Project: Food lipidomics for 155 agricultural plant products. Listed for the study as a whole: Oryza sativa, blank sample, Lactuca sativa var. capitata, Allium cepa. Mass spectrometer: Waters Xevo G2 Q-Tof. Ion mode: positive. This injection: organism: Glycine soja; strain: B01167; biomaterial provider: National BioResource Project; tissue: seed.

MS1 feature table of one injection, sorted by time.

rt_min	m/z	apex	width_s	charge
12.63	123.929	6.1e2	1	-
12.63	262.164	6.0e2	3	-
12.64	279.160	1.5e3	6	-
12.64	227.127	1.1e3	9	-
12.64	690.492	1.0e3	1	-
12.64	209.115	5.7e2	2	-
12.64	169.083	1.2e3	3	-
12.64	872.781	8.7e2	3	-
12.64	318.195	6.0e2	1	-
12.64	715.519	5.8e2	2	-
12.64	237.105	6.6e2	2	-
12.64	182.188	5.6e2	2	-
12.65	101.060	6.8e2	1	-
12.65	213.111	5.8e2	2	-
12.65	269.244	5.6e2	2	-
12.65	171.103	5.9e2	1	-
12.66	190.958	1.1e3	5	-
12.66	171.138	8.1e2	5	-
12.66	691.508	6.4e2	3	-
12.66	195.102	7.3e2	2	-
12.67	187.095	8.7e2	3	-
12.67	712.490	8.4e2	3	-
12.67	896.759	6.2e2	2	-
12.67	139.049	6.1e2	2	-
12.67	157.086	6.0e2	4	-
12.67	413.263	7.1e2	1	-
12.67	185.117	5.7e2	6	-
12.67	392.284	1.9e3	4	-
12.67	899.782	9.2e2	1	-
12.67	420.312	8.9e2	3	-
12.68	260.149	5.9e2	1	-
12.69	188.958	1.3e3	13	-
12.69	182.194	8.8e2	2	-
12.69	193.144	1.3e3	6	-
12.69	114.091	6.8e2	5	-
12.69	171.102	6.2e2	2	-
12.69	130.157	5.8e2	2	-
12.69	429.244	5.6e2	2	-
12.71	211.136	6.3e2	4	-
12.71	149.023	1.8e3	5	-
